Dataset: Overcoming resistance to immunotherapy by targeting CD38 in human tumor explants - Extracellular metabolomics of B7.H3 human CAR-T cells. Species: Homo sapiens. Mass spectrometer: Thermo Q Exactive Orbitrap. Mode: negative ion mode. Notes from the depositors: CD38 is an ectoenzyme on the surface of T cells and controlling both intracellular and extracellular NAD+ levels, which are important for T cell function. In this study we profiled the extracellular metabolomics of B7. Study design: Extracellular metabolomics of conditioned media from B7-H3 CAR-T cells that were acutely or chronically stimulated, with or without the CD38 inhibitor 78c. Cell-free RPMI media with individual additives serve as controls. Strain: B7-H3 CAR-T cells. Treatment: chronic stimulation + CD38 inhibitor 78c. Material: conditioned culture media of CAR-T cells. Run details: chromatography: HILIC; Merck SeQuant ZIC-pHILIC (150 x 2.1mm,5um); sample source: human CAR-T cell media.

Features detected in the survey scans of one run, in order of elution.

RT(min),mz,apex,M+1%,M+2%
8.61,247.063,6.1e5,-,-
8.61,135.072,6.1e5,-,-
8.61,165.050,5.6e5,-,-
8.61,189.021,5.0e5,-,-
8.61,185.056,3.7e5,-,-
8.61,96.971,3.3e5,-,-
8.63,343.088,2.8e6,-,-
8.63,189.040,2.0e6,-,-
8.63,369.120,1.7e6,-,-
8.63,363.037,1.7e6,-,-
8.63,228.993,1.5e6,-,-
8.63,511.127,9.4e5,-,-
8.63,495.095,9.1e5,-,-
8.63,188.056,6.5e5,-,-
8.63,138.875,5.5e5,-,-
8.63,213.052,5.4e5,-,-
8.63,361.057,4.7e5,-,-
8.63,331.066,4.6e5,-,-
8.63,230.066,4.4e5,-,-
8.63,368.124,3.9e5,-,-
8.65,262.056,1.9e6,-,-
8.65,275.053,1.4e6,-,-
8.65,539.122,1.3e6,-,-
8.65,493.100,9.3e5,-,-
8.65,447.031,8.8e5,-,-
8.65,547.167,6.5e5,-,-
8.65,449.028,6.4e5,-,-
8.65,273.072,6.2e5,-,-
8.65,291.065,5.7e5,-,-
8.65,317.062,5.6e5,-,-
8.65,245.029,5.4e5,-,-
8.65,247.040,3.8e5,-,-
8.65,97.029,3.2e5,-,-
8.67,279.072,1.1e6,-,-
8.67,471.078,1.1e6,-,-
8.67,216.050,9.5e5,-,-
8.67,217.082,9.0e5,-,-
8.67,361.007,9.0e5,-,-
8.67,200.019,8.9e5,-,-
8.67,507.055,8.0e5,-,-
8.67,138.019,5.9e5,-,-
8.67,190.072,5.0e5,-,-
8.67,95.014,3.1e5,-,-
8.69,290.087,2.8e6,18,-
8.69,94.925,2.4e6,-,-
8.69,245.077,1.6e6,-,-
8.69,318.010,1.6e6,-,-
8.69,261.071,1.5e6,-,-
8.69,282.033,1.1e6,-,-
8.69,228.064,9.0e5,-,-
8.69,176.071,7.5e5,-,-
8.69,203.103,5.1e5,-,-
8.69,96.922,4.3e5,-,-
8.69,126.019,3.8e5,-,-
8.70,309.045,1.1e6,-,-
8.70,128.892,7.3e5,-,-
8.70,246.056,6.9e5,-,-
8.70,554.158,4.8e5,-,-
8.70,470.082,4.5e5,-,-
8.70,227.067,4.2e5,-,-
8.70,296.077,4.0e5,-,-
8.70,404.084,3.4e5,-,-
8.72,191.039,8.3e5,-,-
8.72,292.103,5.2e5,-,-
8.72,199.048,3.8e5,-,-
8.72,359.119,3.8e5,-,-
8.72,202.072,2.8e5,-,-
8.74,320.062,9.3e5,-,-
8.74,130.889,7.8e5,-,-
8.74,198.025,4.3e5,-,-
8.76,214.012,7.6e5,-,-
8.76,162.049,6.1e5,-,-
8.76,182.045,3.0e5,-,-
8.78,222.991,1.5e6,-,-
8.78,285.025,1.4e6,-,-
8.78,208.934,1.3e6,-,-
8.78,160.025,9.9e5,-,-
8.78,210.931,7.8e5,-,-
8.78,156.030,7.6e5,-,-
8.78,84.009,7.0e5,-,-
8.78,108.902,5.0e5,-,-
8.80,112.999,2.6e6,-,-
8.80,326.064,1.6e6,-,-
8.80,291.035,1.4e6,-,-
8.80,332.067,1.3e6,-,-
8.80,198.982,9.0e5,-,-
8.80,129.032,6.9e5,-,-
8.80,277.050,5.2e5,-,-
8.80,330.051,5.2e5,-,-
8.82,196.985,2.7e6,-,-
8.82,174.045,1.8e6,-,-
8.82,176.042,1.4e6,-,-
8.82,233.043,9.1e5,-,-
8.82,363.037,8.7e5,-,-
8.82,178.975,6.4e5,-,-
8.82,395.096,6.1e5,-,-
8.82,170.045,6.1e5,-,-
8.82,134.046,5.0e5,-,-
8.82,130.957,4.9e5,-,-
8.82,128.074,3.4e5,-,-
8.84,215.014,1.8e6,-,-
8.84,214.950,1.7e6,-,-
8.84,145.022,1.5e6,-,-
8.84,293.051,1.1e6,-,-
8.84,234.061,9.6e5,-,-
8.84,154.014,7.8e5,-,-
8.84,145.033,7.4e5,-,-
8.84,127.998,6.5e5,-,-
8.84,128.010,5.3e5,-,-
8.84,208.061,3.8e5,-,-
8.86,88.004,2.7e6,-,-
8.86,305.051,1.8e6,-,-
8.86,154.998,1.1e6,-,-
8.86,144.066,9.2e5,-,-
8.86,112.988,6.2e5,-,-
8.86,91.740,5.0e5,-,-
8.86,402.085,4.3e5,-,-
8.88,215.117,2.3e6,-,-
8.88,192.066,2.1e6,-,-
8.88,214.945,2.0e6,-,-
8.88,187.024,2.0e6,-,-
8.88,231.051,1.7e6,-,-
8.88,155.059,1.4e6,-,-
8.88,178.051,1.2e6,-,-
8.88,391.032,1.2e6,-,-
8.88,534.218,1.2e6,69,-
8.88,74.025,9.7e5,-,-
8.88,280.049,9.5e5,-,-
8.88,217.115,7.0e5,-,-
8.88,173.045,6.8e5,-,-
8.88,144.030,6.7e5,-,-
8.88,293.075,6.3e5,-,-
8.88,74.940,5.5e5,-,-
8.88,496.147,3.9e5,-,-
8.90,166.009,1.6e6,-,-
8.90,275.040,1.4e6,-,-
8.90,142.051,1.4e6,-,-
8.90,801.834,1.3e6,79,-
8.90,166.038,1.2e6,-,-
8.90,857.853,1.1e6,-,-
8.90,151.026,1.1e6,-,-
8.90,263.096,1.1e6,-,-
8.90,110.072,9.6e5,-,-
8.90,102.019,7.2e5,-,-
8.90,405.079,6.8e5,-,-
8.90,216.943,6.3e5,-,-
8.90,162.070,4.6e5,-,-
8.91,323.062,2.9e6,21,-
8.91,158.082,2.7e6,-,-
8.91,123.061,1.8e6,-,-
8.91,119.054,1.8e6,-,-
8.91,212.020,1.7e6,-,-
8.91,291.071,1.6e6,-,-
8.91,70.946,1.2e6,-,-
8.91,125.001,1.2e6,-,-
8.91,176.056,1.2e6,-,-
8.91,241.029,1.2e6,-,-
8.91,237.061,1.1e6,-,-
8.91,116.035,1.1e6,-,-
8.91,316.026,9.4e5,-,-
8.91,190.039,8.0e5,-,-
8.91,158.046,7.9e5,-,-
8.91,153.030,7.0e5,-,-
8.93,242.051,2.3e6,-,-
8.93,72.943,1.7e6,-,-
8.93,168.024,1.3e6,-,-
8.93,112.015,1.3e6,-,-
8.93,194.049,1.2e6,-,-
8.93,237.124,1.1e6,-,-
8.93,183.006,9.7e5,-,-
8.93,146.045,9.6e5,-,-
8.93,114.019,8.8e5,-,-
8.93,213.017,8.5e5,-,-
8.93,137.035,7.6e5,-,-
8.93,208.985,7.1e5,-,-
8.93,306.100,4.7e5,-,-
8.95,199.019,2.7e6,-,-
8.95,294.069,2.1e6,-,-
8.95,228.993,2.0e6,-,-
8.95,215.055,1.6e6,-,-
8.95,214.049,1.5e6,-,-
8.95,802.336,1.3e6,-,-
8.95,215.052,1.1e6,-,-
8.95,304.067,4.3e5,-,-
8.95,139.051,4.2e5,-,-
8.95,140.035,4.1e5,-,-
8.97,235.045,2.1e6,-,-
8.97,439.148,2.0e6,-,-
8.97,403.081,1.7e6,-,-
8.97,391.088,1.4e6,-,-
8.97,162.077,9.8e5,-,-
8.97,215.009,9.4e5,-,-
8.97,155.035,8.2e5,-,-
8.97,132.868,7.6e5,-,-
8.97,84.951,7.5e5,-,-
8.97,160.061,5.9e5,-,-
8.99,82.954,2.3e6,-,-
8.99,164.983,1.0e6,-,-
8.99,165.096,9.9e5,-,-
8.99,159.066,5.3e5,-,-
9.01,84.009,1.5e6,-,-
9.01,309.063,1.3e6,-,-
9.01,337.105,8.7e5,-,-
9.01,387.059,8.0e5,-,-
9.01,191.037,7.0e5,-,-
9.01,179.019,6.7e5,-,-
9.03,269.013,2.8e6,-,-
9.03,364.056,1.4e6,-,-
9.03,368.088,9.9e5,-,-
9.03,155.011,9.5e5,-,-
9.03,202.072,5.8e5,-,-
9.03,357.067,5.2e5,-,-
9.03,263.057,5.1e5,-,-
9.03,171.006,3.7e5,-,-
9.05,345.104,2.1e6,-,-
9.05,222.998,1.9e6,-,-
9.05,331.088,1.9e6,-,-
9.05,197.807,1.7e6,-,-
9.05,199.804,9.6e5,-,-
9.05,373.044,9.5e5,-,-
9.05,371.100,8.5e5,-,-
9.05,336.062,8.1e5,-,-
9.05,117.036,2.7e5,-,-
9.07,307.114,2.6e6,-,-
9.07,227.115,2.4e6,-,-
9.07,310.114,2.2e6,-,-
9.07,540.141,1.9e6,-,-
9.07,532.155,1.9e6,-,-
9.07,112.051,1.7e6,-,-
9.07,527.122,1.6e6,-,-
9.07,195.810,1.4e6,-,-
9.07,92.047,1.0e6,-,-
9.07,172.061,8.6e5,-,-
9.07,224.995,5.7e5,-,-
9.07,298.113,5.7e5,-,-
9.07,148.044,5.5e5,-,-
9.07,169.061,5.2e5,-,-
9.07,268.017,5.0e5,-,-
9.07,448.080,3.7e5,-,-
9.07,310.124,3.5e5,-,-
9.09,164.071,1.8e6,-,-
9.09,268.103,1.8e6,-,-
9.09,159.030,1.1e6,-,-
9.09,122.061,6.4e5,-,-
9.09,277.032,5.5e5,-,-
9.09,431.066,4.9e5,-,-
9.09,165.026,4.4e5,-,-
9.09,107.035,3.5e5,-,-
9.09,139.003,3.1e5,-,-
9.11,181.071,1.4e6,-,-
9.11,299.097,1.0e6,-,-
9.11,343.041,9.4e5,-,-
9.11,176.071,9.3e5,-,-
9.11,255.072,7.3e5,-,-
9.11,221.012,5.3e5,-,-
9.11,180.066,5.0e5,-,-
9.11,239.022,4.9e5,-,-
9.11,126.027,4.8e5,-,-
9.11,116.972,4.4e5,-,-
9.11,267.071,4.1e5,-,-
9.11,243.050,4.0e5,-,-
9.11,121.050,3.3e5,-,-
9.11,271.056,3.1e5,-,-
9.11,287.057,3.1e5,-,-
9.12,76.970,1.9e6,-,-
9.12,73.029,1.8e6,-,-
9.12,449.077,1.4e6,-,-
9.12,215.055,9.9e5,-,-
9.12,72.993,9.4e5,-,-
9.12,177.040,7.7e5,-,-
9.12,132.038,7.5e5,-,-
9.12,110.024,7.1e5,-,-
9.12,457.063,6.1e5,-,-
9.12,427.060,5.2e5,-,-
9.12,140.035,5.0e5,-,-
9.12,178.072,4.7e5,-,-
9.12,193.035,4.4e5,-,-
9.12,377.072,4.2e5,-,-
9.12,216.050,3.8e5,-,-
9.12,283.264,3.7e5,-,-
9.12,168.066,3.7e5,-,-
9.12,237.061,3.7e5,-,-
9.14,293.009,2.1e6,-,-
9.14,493.100,1.5e6,27,-
9.14,317.024,1.2e6,-,-
9.14,425.063,1.1e6,-,-
9.14,330.051,1.1e6,-,-
9.14,118.980,9.6e5,-,-
9.14,141.018,8.7e5,-,-
9.14,135.045,8.6e5,-,-
9.14,225.061,8.1e5,-,-
9.14,341.108,6.4e5,-,-
9.14,381.084,5.8e5,-,-
9.14,127.040,5.7e5,-,-
9.14,234.061,5.2e5,-,-
9.14,151.051,4.9e5,-,-
9.14,483.091,4.7e5,-,-
9.14,239.077,4.6e5,-,-
9.14,166.051,4.0e5,-,-
9.14,381.101,3.0e5,-,-
9.16,83.014,2.8e6,-,-
9.16,97.029,1.9e6,-,-
9.16,335.061,1.5e6,-,-
9.16,249.025,1.4e6,-,-
9.16,151.984,1.1e6,-,-
9.16,264.072,1.1e6,-,-
9.16,435.078,8.4e5,-,-
9.16,89.022,7.2e5,-,-
9.16,207.050,5.9e5,-,-
9.16,113.020,4.2e5,-,-
9.16,204.056,4.1e5,-,-
9.16,351.110,4.0e5,-,-
9.16,221.066,3.7e5,-,-
9.16,262.064,3.2e5,-,-
9.16,89.028,3.0e5,-,-
9.16,154.998,2.6e5,-,-
9.18,115.040,1.3e6,-,-
9.18,148.991,9.7e5,-,-
9.18,282.033,8.4e5,-,-
9.18,123.008,5.4e5,-,-
9.18,206.067,4.6e5,-,-
9.18,511.110,4.2e5,-,-
9.18,409.025,3.7e5,-,-
9.18,81.034,3.4e5,-,-
9.18,249.061,3.3e5,-,-
9.18,203.056,3.2e5,-,-
9.18,276.072,2.7e5,-,-
9.20,265.056,1.9e6,-,-
9.20,155.994,1.1e6,-,-
9.20,141.019,1.0e6,-,-
9.20,385.116,5.5e5,-,-
9.20,397.079,4.2e5,-,-
9.20,150.056,3.7e5,-,-
9.20,223.046,3.3e5,-,-
9.20,198.077,2.7e5,-,-
9.22,205.052,1.4e6,-,-
9.22,546.171,1.3e6,-,-
9.22,321.079,1.1e6,-,-
9.22,445.082,1.1e6,-,-
9.22,395.099,9.4e5,-,-
9.22,205.017,8.9e5,-,-
9.22,281.027,5.9e5,-,-
9.22,453.105,5.8e5,-,-
9.22,394.116,5.3e5,-,-
9.22,425.110,5.3e5,-,-
9.22,391.068,4.2e5,-,-
9.22,416.178,4.1e5,-,-
9.22,307.084,4.1e5,-,-
9.22,263.040,4.1e5,-,-
9.22,465.104,2.6e5,-,-
9.24,554.158,2.2e6,-,-
9.24,245.030,1.9e6,-,-
9.24,91.040,1.6e6,-,-
9.24,116.071,1.4e6,-,-
9.24,239.064,1.2e6,-,-
9.24,361.007,1.0e6,-,-
9.24,190.035,9.8e5,-,-
9.24,227.064,8.0e5,-,-
9.24,371.071,7.3e5,-,-
9.24,349.077,6.9e5,-,-
9.24,126.056,6.8e5,-,-
9.24,100.040,5.7e5,-,-
9.24,139.040,4.7e5,-,-
9.24,282.065,4.6e5,-,-
9.24,208.934,4.4e5,-,-
9.24,215.055,4.3e5,-,-
9.24,137.024,3.6e5,-,-
9.24,164.056,3.5e5,-,-
9.24,109.029,3.5e5,-,-
9.24,394.079,3.5e5,-,-
9.24,365.135,3.4e5,-,-
9.24,559.132,3.0e5,-,-
9.24,158.061,3.0e5,-,-
9.24,115.059,3.0e5,-,-
9.24,553.160,2.9e5,-,-
9.26,227.103,1.0e6,-,-
9.26,300.120,9.5e5,-,-
9.26,535.155,9.2e5,-,-
9.26,378.085,8.6e5,-,-
9.26,175.061,7.5e5,-,-
9.26,371.083,7.2e5,-,-
9.26,322.083,6.2e5,-,-
9.26,395.083,5.5e5,-,-
9.26,433.079,5.3e5,-,-
9.26,444.085,4.1e5,-,-
9.26,494.166,3.9e5,-,-
9.26,335.095,3.6e5,-,-
9.26,360.010,3.6e5,-,-
9.26,309.109,2.8e5,-,-
9.28,323.078,2.6e6,-,-
9.28,333.110,2.1e6,13,-
9.28,495.163,1.2e6,23,-
9.28,145.071,8.1e5,-,-
9.28,230.066,6.9e5,-,-
9.28,333.063,6.5e5,-,-
9.28,348.074,6.2e5,-,-
9.28,145.080,5.6e5,-,-
9.28,361.058,4.9e5,-,-
9.28,332.114,4.6e5,-,-
9.28,403.101,4.1e5,-,-
